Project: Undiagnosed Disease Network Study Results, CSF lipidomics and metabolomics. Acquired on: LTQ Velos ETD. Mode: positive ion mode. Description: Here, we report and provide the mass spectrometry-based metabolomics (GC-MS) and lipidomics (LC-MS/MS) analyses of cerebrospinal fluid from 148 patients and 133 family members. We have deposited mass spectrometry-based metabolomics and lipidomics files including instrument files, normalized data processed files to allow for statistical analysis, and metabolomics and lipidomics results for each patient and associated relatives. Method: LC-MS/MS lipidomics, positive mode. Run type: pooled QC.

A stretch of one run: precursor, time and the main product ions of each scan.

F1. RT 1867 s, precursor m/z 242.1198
BEGIN PEAKS
[225.238, 41]
[224.223, 100]
[212.996, 7]
[200.166, 17]
[199.170, 9]
[198.174, 12]
[197.204, 13]
[196.136, 22]
[184.037, 15]
[183.067, 19]
[182.157, 93]
[181.174, 8]
[179.178, 8]
[169.088, 25]
[142.066, 10]
[126.148, 7]
[109.129, 7]
[98.037, 14]
END PEAKS

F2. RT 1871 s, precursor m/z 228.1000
BEGIN PEAKS
[226.197, 7]
[210.263, 100]
[200.168, 12]
[193.114, 14]
[192.156, 63]
[187.078, 16]
[186.219, 13]
[182.141, 24]
[170.081, 65]
[169.124, 34]
[168.110, 23]
[167.057, 5]
[156.125, 10]
[140.133, 10]
[134.087, 6]
[126.168, 5]
[112.151, 9]
[100.118, 13]
END PEAKS

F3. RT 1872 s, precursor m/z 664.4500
BEGIN PEAKS
[664.459, 11]
[647.545, 12]
[629.533, 6]
[608.394, 57]
[607.392, 6]
[552.331, 100]
[551.327, 23]
[496.268, 58]
[495.265, 24]
[440.205, 4]
[395.264, 4]
END PEAKS

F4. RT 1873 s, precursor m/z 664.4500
BEGIN PEAKS
[664.450, 2]
[647.428, 9]
[646.501, 7]
[629.465, 10]
[608.326, 100]
[607.254, 12]
[552.235, 18]
[551.240, 5]
END PEAKS

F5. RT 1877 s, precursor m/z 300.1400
BEGIN PEAKS
[283.150, 100]
[282.085, 68]
[270.143, 6]
[264.214, 7]
[245.177, 10]
[242.028, 13]
[241.013, 12]
[239.999, 73]
[239.250, 9]
[236.181, 6]
[202.114, 5]
[200.024, 7]
[193.100, 9]
[184.866, 11]
[176.089, 14]
[167.023, 10]
[152.007, 13]
[116.089, 8]
END PEAKS

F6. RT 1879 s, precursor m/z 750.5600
BEGIN PEAKS
[733.630, 51]
[732.579, 100]
[731.770, 45]
[715.572, 28]
[714.283, 17]
[704.283, 20]
[693.266, 29]
[692.388, 50]
[690.451, 53]
[676.300, 24]
[665.467, 32]
[664.765, 30]
[663.534, 36]
[662.711, 28]
[618.687, 22]
[614.980, 20]
[614.215, 35]
[448.300, 19]
END PEAKS

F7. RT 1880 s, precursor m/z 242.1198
BEGIN PEAKS
[225.152, 27]
[224.151, 55]
[207.134, 11]
[200.109, 18]
[197.238, 10]
[196.111, 12]
[184.060, 17]
[183.034, 28]
[181.972, 100]
[181.071, 7]
[178.121, 4]
[172.156, 7]
[169.031, 14]
[168.045, 4]
[167.087, 4]
[164.899, 4]
[149.050, 3]
[98.120, 6]
END PEAKS

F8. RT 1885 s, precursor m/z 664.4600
BEGIN PEAKS
[664.461, 11]
[647.545, 10]
[629.532, 5]
[608.393, 53]
[607.389, 5]
[552.331, 100]
[551.327, 23]
[496.268, 59]
[495.264, 24]
[440.204, 3]
[439.201, 3]
[395.264, 4]
END PEAKS

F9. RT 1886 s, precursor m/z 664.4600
BEGIN PEAKS
[647.450, 9]
[646.545, 9]
[629.495, 12]
[608.357, 100]
[607.509, 19]
[552.313, 18]
[551.368, 5]
END PEAKS

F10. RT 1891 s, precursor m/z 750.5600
BEGIN PEAKS
[737.470, 17]
[733.591, 63]
[732.615, 87]
[731.829, 48]
[715.482, 22]
[714.440, 39]
[692.469, 62]
[691.729, 25]
[690.536, 100]
[668.526, 24]
[665.253, 71]
[663.459, 34]
[662.858, 19]
[620.347, 19]
[614.843, 24]
[613.996, 31]
[576.453, 23]
[523.604, 20]
END PEAKS

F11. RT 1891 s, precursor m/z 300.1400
BEGIN PEAKS
[283.236, 96]
[282.229, 100]
[272.301, 12]
[264.309, 21]
[255.303, 13]
[254.100, 51]
[242.163, 84]
[240.062, 12]
[236.172, 26]
[226.121, 33]
[212.976, 22]
[212.106, 19]
[204.101, 9]
[186.204, 10]
[168.078, 17]
[167.065, 33]
[164.015, 10]
[126.090, 8]
END PEAKS

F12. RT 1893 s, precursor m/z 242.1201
BEGIN PEAKS
[225.191, 35]
[224.237, 73]
[223.247, 5]
[206.232, 17]
[205.076, 7]
[200.073, 22]
[195.894, 6]
[184.165, 11]
[183.076, 13]
[181.946, 100]
[178.169, 4]
[169.181, 14]
[168.159, 7]
[166.165, 6]
[165.145, 5]
[142.094, 5]
[137.019, 8]
[97.982, 6]
END PEAKS

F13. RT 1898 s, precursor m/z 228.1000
BEGIN PEAKS
[226.135, 9]
[211.183, 71]
[210.201, 100]
[200.089, 11]
[193.240, 37]
[192.136, 38]
[188.172, 6]
[186.914, 35]
[186.134, 25]
[183.096, 5]
[182.150, 31]
[175.218, 7]
[170.038, 50]
[169.077, 33]
[167.955, 39]
[156.027, 11]
[153.993, 11]
[139.045, 7]
END PEAKS

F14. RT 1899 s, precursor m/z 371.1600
BEGIN PEAKS
[355.038, 41]
[354.128, 26]
[353.140, 100]
[335.096, 21]
[313.215, 23]
[311.134, 50]
[297.076, 33]
[288.940, 42]
[283.155, 44]
[268.233, 38]
[259.083, 72]
[255.003, 31]
[241.185, 33]
[238.992, 25]
[209.056, 31]
[196.881, 22]
[158.916, 22]
[129.060, 31]
END PEAKS

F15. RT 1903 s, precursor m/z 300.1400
BEGIN PEAKS
[283.180, 100]
[282.120, 97]
[264.113, 14]
[254.154, 36]
[245.017, 41]
[242.824, 23]
[241.970, 31]
[240.918, 42]
[239.998, 38]
[223.264, 8]
[222.280, 16]
[193.106, 15]
[175.971, 28]
[158.972, 10]
[152.126, 17]
[126.095, 15]
[105.097, 23]
[82.875, 10]
END PEAKS

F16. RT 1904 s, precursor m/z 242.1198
BEGIN PEAKS
[225.175, 46]
[224.186, 86]
[223.256, 27]
[206.106, 15]
[200.054, 24]
[199.234, 8]
[196.195, 20]
[184.063, 5]
[183.056, 36]
[181.969, 100]
[181.139, 14]
[170.063, 7]
[169.061, 18]
[168.210, 11]
[156.015, 10]
[142.030, 6]
[121.119, 7]
[98.044, 9]
END PEAKS

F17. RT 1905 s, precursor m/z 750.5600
BEGIN PEAKS
[733.544, 60]
[732.501, 100]
[731.600, 40]
[714.414, 23]
[693.349, 28]
[692.432, 100]
[691.351, 20]
[690.545, 31]
[689.897, 29]
[676.383, 20]
[668.144, 19]
[665.026, 49]
[663.468, 32]
[620.392, 25]
[615.153, 18]
[614.240, 34]
[550.112, 18]
[283.198, 21]
END PEAKS

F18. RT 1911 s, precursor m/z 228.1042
BEGIN PEAKS
[211.183, 71]
[210.111, 100]
[193.033, 12]
[192.092, 42]
[186.962, 19]
[185.963, 19]
[182.234, 25]
[180.032, 6]
[170.032, 46]
[169.168, 16]
[167.941, 46]
[164.173, 16]
[152.974, 7]
[139.055, 9]
[116.009, 5]
[114.085, 10]
[113.057, 6]
[88.940, 7]
END PEAKS

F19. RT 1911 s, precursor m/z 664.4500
BEGIN PEAKS
[664.459, 12]
[647.546, 13]
[629.532, 5]
[608.393, 62]
[607.388, 5]
[552.331, 100]
[551.327, 25]
[496.268, 61]
[495.265, 23]
[440.206, 3]
[439.202, 2]
[395.263, 5]
END PEAKS

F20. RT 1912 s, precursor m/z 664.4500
BEGIN PEAKS
[647.471, 8]
[646.547, 9]
[629.551, 11]
[608.371, 100]
[607.574, 16]
[552.293, 16]
[551.326, 5]
END PEAKS

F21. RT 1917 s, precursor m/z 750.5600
BEGIN PEAKS
[733.515, 29]
[732.587, 100]
[731.782, 19]
[714.495, 36]
[692.458, 98]
[691.454, 19]
[690.457, 66]
[668.536, 17]
[665.225, 65]
[663.325, 38]
[662.350, 17]
[620.438, 32]
[618.265, 19]
[614.200, 53]
[556.212, 17]
[516.449, 19]
[507.560, 18]
[412.145, 19]
END PEAKS

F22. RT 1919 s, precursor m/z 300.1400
BEGIN PEAKS
[283.128, 100]
[282.036, 41]
[276.880, 26]
[259.056, 14]
[255.280, 10]
[254.149, 35]
[242.229, 12]
[241.028, 27]
[240.191, 34]
[213.189, 13]
[164.001, 14]
[158.874, 3]
[129.069, 4]
[126.148, 7]
[114.145, 47]
[107.140, 10]
[103.115, 20]
[101.094, 8]
END PEAKS

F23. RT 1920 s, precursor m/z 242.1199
BEGIN PEAKS
[225.109, 19]
[224.168, 84]
[223.240, 11]
[214.132, 10]
[206.104, 7]
[205.034, 6]
[200.090, 23]
[199.077, 4]
[198.230, 10]
[197.169, 5]
[196.093, 8]
[183.161, 26]
[182.102, 100]
[180.940, 9]
[169.092, 23]
[154.108, 7]
[101.086, 5]
[98.136, 10]
END PEAKS

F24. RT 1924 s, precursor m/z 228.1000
BEGIN PEAKS
[211.187, 60]
[210.118, 100]
[200.145, 7]
[198.061, 7]
[193.853, 7]
[193.114, 38]
[187.003, 26]
[186.028, 15]
[182.070, 21]
[175.168, 7]
[170.109, 35]
[169.172, 35]
[167.997, 38]
[152.041, 6]
[140.138, 8]
[110.027, 8]
[100.132, 6]
[99.043, 7]
END PEAKS

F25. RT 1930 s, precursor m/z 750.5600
BEGIN PEAKS
[733.609, 39]
[732.513, 87]
[721.874, 21]
[715.805, 38]
[714.301, 15]
[705.784, 17]
[693.251, 18]
[692.376, 45]
[691.369, 28]
[690.275, 67]
[665.273, 100]
[663.331, 35]
[661.892, 16]
[618.959, 17]
[614.360, 18]
[607.322, 23]
[575.992, 21]
[471.319, 16]
END PEAKS

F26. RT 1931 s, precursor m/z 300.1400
BEGIN PEAKS
[292.352, 28]
[283.090, 44]
[282.137, 100]
[272.091, 19]
[265.257, 27]
[259.004, 20]
[254.175, 13]
[249.276, 15]
[241.960, 22]
[241.017, 70]
[240.155, 25]
[236.178, 16]
[225.098, 59]
[202.207, 14]
[168.964, 32]
[137.841, 24]
[133.001, 18]
[114.149, 16]
END PEAKS

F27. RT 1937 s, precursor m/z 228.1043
BEGIN PEAKS
[211.212, 48]
[210.148, 100]
[193.218, 13]
[192.127, 42]
[187.055, 30]
[186.068, 50]
[182.144, 35]
[171.090, 19]
[170.004, 61]
[169.028, 39]
[167.956, 33]
[154.104, 10]
[152.181, 19]
[142.075, 13]
[140.112, 12]
[129.037, 15]
[100.089, 17]
[84.105, 12]
END PEAKS

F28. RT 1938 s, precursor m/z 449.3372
BEGIN PEAKS
[440.161, 8]
[432.332, 15]
[431.345, 100]
[413.441, 12]
[408.129, 7]
[403.298, 9]
[391.336, 18]
[389.236, 59]
[375.282, 11]
[367.140, 10]
[365.072, 5]
[361.276, 21]
[335.226, 6]
[319.382, 9]
[313.168, 6]
[291.333, 6]
[279.216, 7]
[277.245, 5]
END PEAKS

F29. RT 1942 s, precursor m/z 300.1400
BEGIN PEAKS
[300.136, 100]
[283.190, 23]
[282.203, 41]
[271.710, 8]
[269.245, 2]
[268.251, 6]
[264.165, 7]
[255.242, 3]
[254.251, 11]
[241.013, 25]
[226.111, 11]
[213.161, 6]
[186.914, 4]
[158.819, 8]
[150.072, 5]
[123.081, 2]
END PEAKS

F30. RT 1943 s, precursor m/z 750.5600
BEGIN PEAKS
[733.710, 24]
[732.781, 100]
[732.138, 43]
[715.451, 16]
[692.551, 67]
[691.524, 13]
[690.675, 35]
[690.036, 24]
[669.123, 14]
[665.317, 55]
[663.533, 43]
[662.668, 21]
[620.336, 18]
[615.024, 27]
[614.109, 34]
[586.374, 14]
[574.074, 27]
[284.248, 16]
END PEAKS

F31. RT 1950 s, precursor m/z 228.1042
BEGIN PEAKS
[211.104, 60]
[210.233, 100]
[200.157, 10]
[193.197, 20]
[187.141, 15]
[185.965, 9]
[184.019, 15]
[182.136, 21]
[175.166, 8]
[170.108, 43]
[169.077, 31]
[168.013, 28]
[126.116, 6]
[122.998, 7]
[114.032, 7]
[98.094, 11]
[97.087, 9]
[83.048, 7]
END PEAKS

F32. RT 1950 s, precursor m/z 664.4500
BEGIN PEAKS
[664.459, 10]
[647.546, 13]
[629.534, 7]
[608.394, 61]
[607.389, 6]
[552.332, 100]
[551.327, 25]
[496.268, 60]
[495.265, 25]
[440.205, 3]
[395.264, 5]
END PEAKS

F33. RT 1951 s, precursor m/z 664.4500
BEGIN PEAKS
[647.498, 8]
[646.566, 8]
[629.534, 10]
[608.371, 100]
[607.452, 14]
[552.324, 18]
[551.317, 5]
END PEAKS

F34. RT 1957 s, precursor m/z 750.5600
BEGIN PEAKS
[733.261, 74]
[732.263, 100]
[715.709, 38]
[714.450, 26]
[693.417, 16]
[692.348, 82]
[691.163, 34]
[690.351, 62]
[668.382, 16]
[665.110, 38]
[663.390, 52]
[632.508, 21]
[620.354, 15]
[615.088, 29]
[611.103, 16]
[574.331, 16]
[561.620, 17]
[358.176, 16]
END PEAKS

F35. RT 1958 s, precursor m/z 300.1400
BEGIN PEAKS
[283.134, 100]
[282.168, 100]
[271.879, 17]
[258.939, 20]
[247.185, 58]
[245.287, 28]
[242.135, 18]
[240.209, 34]
[224.158, 63]
[218.003, 17]
[213.135, 23]
[212.174, 21]
[182.108, 30]
[165.042, 17]
[152.200, 38]
[143.135, 34]
[128.056, 19]
[114.122, 34]
END PEAKS

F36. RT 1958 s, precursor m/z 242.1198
BEGIN PEAKS
[225.188, 21]
[224.251, 69]
[214.078, 6]
[209.233, 5]
[206.155, 8]
[200.097, 11]
[198.161, 4]
[197.172, 4]
[196.170, 14]
[195.233, 5]
[184.127, 4]
[183.203, 13]
[181.975, 100]
[169.023, 23]
[168.146, 4]
[124.004, 4]
[98.047, 29]
[80.964, 5]
END PEAKS

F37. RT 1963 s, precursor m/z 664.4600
BEGIN PEAKS
[664.460, 11]
[647.546, 12]
[629.536, 6]
[608.394, 61]
[607.390, 6]
[552.331, 100]
[551.327, 24]
[496.268, 60]
[495.265, 25]
[440.206, 3]
[395.264, 5]
[377.255, 2]
END PEAKS

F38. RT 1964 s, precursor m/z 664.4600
BEGIN PEAKS
[647.423, 10]
[646.481, 9]
[629.499, 10]
[608.327, 100]
[607.406, 16]
[552.262, 16]
[551.242, 4]
END PEAKS

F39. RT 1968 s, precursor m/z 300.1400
BEGIN PEAKS
[283.255, 100]
[282.182, 53]
[281.209, 15]
[272.131, 21]
[268.094, 9]
[245.110, 9]
[240.979, 22]
[239.957, 69]
[216.946, 38]
[214.952, 10]
[206.902, 21]
[198.916, 12]
[169.015, 8]
[168.203, 23]
[156.027, 7]
[123.024, 7]
[86.118, 7]
[83.013, 20]
END PEAKS

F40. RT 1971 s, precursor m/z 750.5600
BEGIN PEAKS
[733.537, 45]
[732.530, 100]
[731.923, 35]
[715.395, 19]
[704.565, 21]
[693.222, 20]
[692.358, 72]
[691.217, 27]
[690.380, 53]
[672.482, 19]
[665.176, 70]
[663.482, 24]
[662.305, 20]
[636.490, 15]
[620.218, 20]
[615.208, 22]
[614.214, 71]
[505.079, 14]
END PEAKS

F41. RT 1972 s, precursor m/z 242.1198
BEGIN PEAKS
[225.246, 29]
[224.083, 81]
[223.065, 4]
[214.091, 7]
[200.146, 24]
[196.238, 9]
[194.165, 5]
[184.123, 6]
[183.148, 16]
[182.002, 100]
[168.792, 13]
[163.989, 7]
[159.945, 4]
[130.135, 6]
[124.076, 7]
[123.022, 4]
[112.042, 4]
[98.076, 13]
END PEAKS

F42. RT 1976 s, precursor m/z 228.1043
BEGIN PEAKS
[211.233, 47]
[210.153, 100]
[196.226, 6]
[194.063, 8]
[193.089, 39]
[192.221, 45]
[187.025, 30]
[186.188, 15]
[182.213, 23]
[171.205, 6]
[170.085, 36]
[169.121, 25]
[168.107, 48]
[155.130, 6]
[154.038, 6]
[149.101, 8]
[123.062, 19]
[97.068, 6]
END PEAKS

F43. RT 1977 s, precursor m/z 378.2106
BEGIN PEAKS
[361.210, 31]
[360.175, 100]
[342.272, 13]
[336.143, 12]
[332.253, 15]
[320.229, 20]
[319.096, 41]
[318.106, 32]
[305.305, 12]
[293.034, 15]
[262.119, 13]
[248.181, 22]
[241.976, 24]
[179.108, 16]
[141.128, 12]
[123.032, 12]
[113.032, 19]
[97.113, 14]
END PEAKS

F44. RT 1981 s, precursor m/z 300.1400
BEGIN PEAKS
[283.152, 100]
[282.311, 17]
[279.884, 9]
[265.292, 6]
[264.206, 15]
[241.053, 14]
[240.141, 29]
[238.202, 19]
[226.192, 12]
[218.143, 6]
[212.157, 8]
[207.222, 7]
[201.857, 8]
[152.038, 8]
[140.125, 8]
[128.015, 9]
[114.060, 10]
[100.112, 9]
END PEAKS

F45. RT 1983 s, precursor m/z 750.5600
BEGIN PEAKS
[733.423, 32]
[732.561, 100]
[731.668, 34]
[714.304, 19]
[708.573, 33]
[693.345, 20]
[692.401, 89]
[691.496, 28]
[690.556, 48]
[689.486, 20]
[687.864, 22]
[665.391, 57]
[664.450, 18]
[663.257, 23]
[662.269, 22]
[614.141, 35]
[602.456, 20]
[525.398, 16]
END PEAKS

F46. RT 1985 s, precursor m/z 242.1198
BEGIN PEAKS
[225.108, 51]
[224.183, 76]
[223.132, 17]
[206.193, 9]
[200.224, 15]
[196.208, 18]
[184.926, 6]
[184.172, 13]
[183.047, 14]
[182.012, 100]
[169.066, 21]
[168.218, 10]
[154.118, 7]
[149.187, 14]
[130.121, 7]
[128.160, 7]
[110.094, 5]
[98.090, 29]
END PEAKS

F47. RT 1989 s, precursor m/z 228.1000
BEGIN PEAKS
[222.115, 11]
[211.021, 79]
[210.134, 100]
[193.183, 15]
[192.095, 55]
[186.977, 27]
[186.113, 25]
[182.125, 45]
[170.076, 85]
[169.015, 22]
[168.083, 36]
[167.162, 11]
[140.023, 12]
[128.020, 17]
[123.117, 25]
[112.028, 13]
[98.982, 14]
[74.059, 14]
END PEAKS

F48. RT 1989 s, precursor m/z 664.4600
BEGIN PEAKS
[664.461, 12]
[647.545, 13]
[629.534, 6]
[608.394, 61]
[607.390, 6]
[552.331, 100]
[551.328, 23]
[496.268, 60]
[495.265, 23]
[440.205, 3]
[439.200, 2]
[395.264, 5]
END PEAKS

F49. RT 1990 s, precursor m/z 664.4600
BEGIN PEAKS
[647.475, 9]
[646.565, 8]
[629.490, 9]
[608.363, 100]
[607.340, 14]
[552.285, 15]
[551.361, 3]
END PEAKS

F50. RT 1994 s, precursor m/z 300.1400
BEGIN PEAKS
[300.141, 100]
[283.181, 81]
[282.219, 35]
[266.202, 22]
[265.182, 42]
[258.046, 13]
[256.876, 38]
[245.028, 13]
[242.023, 10]
[211.191, 19]
[181.202, 11]
[179.007, 10]
[170.098, 9]
[152.120, 8]
[114.084, 8]
[112.012, 7]
[110.963, 9]
[97.022, 8]
END PEAKS

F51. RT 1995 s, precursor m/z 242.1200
BEGIN PEAKS
[225.186, 28]
[223.994, 98]
[205.988, 22]
[200.089, 22]
[199.106, 12]
[196.218, 7]
[185.029, 7]
[184.052, 17]
[183.023, 31]
[181.950, 100]
[181.067, 10]
[169.092, 32]
[168.179, 12]
[165.020, 7]
[142.095, 8]
[137.050, 8]
[111.111, 6]
[98.102, 9]
END PEAKS

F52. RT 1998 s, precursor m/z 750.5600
BEGIN PEAKS
[733.657, 67]
[732.580, 100]
[731.715, 33]
[720.922, 28]
[715.529, 15]
[704.456, 18]
[703.434, 17]
[692.433, 96]
[691.378, 15]
[690.383, 63]
[668.998, 15]
[665.328, 69]
[663.531, 19]
[635.389, 19]
[620.264, 25]
[615.132, 15]
[614.263, 37]
[430.301, 20]
END PEAKS

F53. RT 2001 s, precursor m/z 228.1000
BEGIN PEAKS
[213.223, 4]
[211.180, 41]
[210.186, 100]
[193.145, 31]
[191.951, 28]
[187.167, 21]
[185.230, 5]
[182.154, 4]
[169.992, 37]
[168.125, 25]
[164.112, 10]
[156.037, 6]
[150.067, 8]
[142.180, 5]
[140.139, 9]
[128.026, 14]
[114.149, 13]
[111.915, 5]
END PEAKS

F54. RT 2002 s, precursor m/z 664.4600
BEGIN PEAKS
[664.461, 10]
[647.545, 13]
[629.534, 5]
[608.394, 60]
[607.390, 6]
[552.331, 100]
[551.327, 23]
[496.268, 69]
[495.265, 25]
[440.207, 3]
[439.201, 2]
[395.263, 5]
[377.253, 2]
END PEAKS

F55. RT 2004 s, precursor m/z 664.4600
BEGIN PEAKS
[647.449, 8]
[646.497, 8]
[629.518, 9]
[608.325, 100]
[607.343, 13]
[552.283, 18]
[551.354, 5]
END PEAKS

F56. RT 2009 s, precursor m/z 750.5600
BEGIN PEAKS
[733.334, 52]
[732.473, 100]
[731.617, 62]
[716.315, 20]
[715.312, 18]
[692.457, 31]
[691.810, 27]
[690.422, 42]
[689.499, 14]
[676.523, 17]
[665.312, 52]
[664.497, 34]
[663.419, 39]
[650.653, 15]
[631.401, 13]
[615.106, 32]
[614.155, 54]
[576.266, 13]
END PEAKS

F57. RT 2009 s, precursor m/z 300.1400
BEGIN PEAKS
[283.203, 36]
[269.196, 15]
[258.813, 16]
[254.194, 13]
[245.101, 20]
[243.094, 15]
[239.935, 100]
[235.979, 30]
[225.939, 22]
[218.132, 23]
[210.103, 13]
[209.151, 20]
[196.069, 14]
[167.205, 22]
[166.070, 8]
[158.947, 12]
[156.997, 58]
[143.036, 10]
END PEAKS

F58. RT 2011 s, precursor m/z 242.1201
BEGIN PEAKS
[225.159, 37]
[224.192, 42]
[223.264, 15]
[206.098, 6]
[200.114, 11]
[199.112, 5]
[198.217, 13]
[196.225, 12]
[195.128, 10]
[184.173, 13]
[183.148, 19]
[181.955, 100]
[181.077, 8]
[169.117, 10]
[165.059, 6]
[164.204, 7]
[142.041, 5]
[98.058, 7]
END PEAKS

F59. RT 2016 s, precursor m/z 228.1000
BEGIN PEAKS
[211.222, 72]
[210.130, 100]
[200.236, 18]
[193.122, 20]
[192.197, 22]
[186.973, 12]
[186.067, 12]
[182.139, 19]
[170.051, 26]
[169.077, 21]
[168.062, 43]
[165.004, 9]
[156.038, 10]
[138.074, 8]
[127.152, 11]
[124.068, 12]
[121.151, 18]
[110.025, 10]
END PEAKS

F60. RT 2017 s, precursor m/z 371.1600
BEGIN PEAKS
[371.165, 100]
[355.162, 12]
[354.124, 9]
[353.211, 43]
[313.223, 11]
[312.145, 7]
[311.245, 14]
[297.201, 9]
[288.867, 8]
[283.161, 13]
[268.234, 15]
[259.140, 24]
[255.254, 9]
[241.216, 9]
[239.134, 6]
[159.074, 6]
[147.011, 14]
[128.946, 11]
END PEAKS

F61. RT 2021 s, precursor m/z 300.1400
BEGIN PEAKS
[283.193, 57]
[282.193, 30]
[269.963, 5]
[254.257, 58]
[245.174, 24]
[243.272, 17]
[241.056, 100]
[220.150, 12]
[212.217, 22]
[186.809, 6]
[184.092, 12]
[173.017, 17]
[170.079, 22]
[158.835, 12]
[110.988, 9]
[106.052, 23]
[82.997, 5]
[67.093, 7]
END PEAKS

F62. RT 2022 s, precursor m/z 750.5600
BEGIN PEAKS
[733.619, 37]
[732.689, 94]
[731.743, 50]
[714.979, 28]
[692.461, 88]
[691.538, 30]
[690.442, 35]
[689.741, 36]
[676.342, 32]
[666.314, 22]
[665.280, 100]
[663.390, 45]
[615.211, 23]
[614.187, 44]
[607.103, 18]
[519.430, 25]
[518.336, 19]
[432.360, 25]
END PEAKS

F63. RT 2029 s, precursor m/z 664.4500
BEGIN PEAKS
[647.546, 11]
[629.534, 5]
[608.393, 60]
[607.389, 6]
[552.331, 100]
[551.327, 24]
[496.268, 60]
[495.265, 24]
[440.205, 3]
[395.263, 4]
END PEAKS

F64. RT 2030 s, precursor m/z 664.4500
BEGIN PEAKS
[647.452, 10]
[646.488, 9]
[629.503, 11]
[608.385, 100]
[607.551, 18]
[552.319, 18]
[551.411, 5]
END PEAKS

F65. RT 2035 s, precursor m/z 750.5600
BEGIN PEAKS
[733.345, 42]
[732.350, 100]
[715.700, 22]
[714.585, 18]
[692.437, 39]
[691.815, 20]
[690.302, 58]
[678.550, 14]
[676.301, 20]
[674.102, 12]
[665.058, 45]
[663.493, 23]
[662.571, 18]
[618.255, 11]
[615.053, 26]
[614.101, 29]
[563.601, 12]
[429.106, 16]
END PEAKS

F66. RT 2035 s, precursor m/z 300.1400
BEGIN PEAKS
[283.132, 100]
[266.230, 3]
[265.184, 18]
[255.164, 11]
[241.197, 20]
[239.977, 6]
[226.122, 4]
[225.089, 20]
[215.097, 3]
[212.268, 6]
[179.139, 9]
[168.184, 27]
[167.138, 9]
[166.172, 4]
[157.172, 9]
[155.985, 4]
[153.166, 7]
[109.861, 9]
END PEAKS

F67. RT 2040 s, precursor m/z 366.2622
BEGIN PEAKS
[348.320, 62]
[348.217, 100]
[283.043, 37]
[278.332, 37]
[253.062, 31]
[245.240, 36]
[218.233, 33]
[192.077, 39]
[187.983, 32]
[178.088, 31]
[174.077, 33]
[150.959, 32]
[145.088, 37]
[123.080, 51]
[97.065, 37]
END PEAKS

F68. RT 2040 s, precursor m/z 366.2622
BEGIN PEAKS
[349.274, 49]
[348.309, 100]
[330.214, 15]
[324.176, 10]
[320.357, 10]
[309.166, 16]
[308.200, 11]
[307.153, 26]
[306.069, 40]
[292.277, 9]
[284.253, 8]
[279.138, 13]
[278.138, 9]
[277.280, 10]
[265.262, 11]
[252.176, 9]
[236.136, 13]
[123.081, 10]
END PEAKS

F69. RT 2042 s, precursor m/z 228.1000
BEGIN PEAKS
[211.169, 70]
[210.206, 100]
[200.134, 7]
[193.099, 17]
[192.105, 26]
[186.981, 24]
[186.146, 15]
[182.005, 12]
[174.971, 7]
[170.118, 29]
[169.005, 23]
[168.005, 23]
[154.027, 7]
[151.046, 9]
[140.102, 7]
[125.973, 9]
[112.060, 13]
[100.018, 11]
END PEAKS
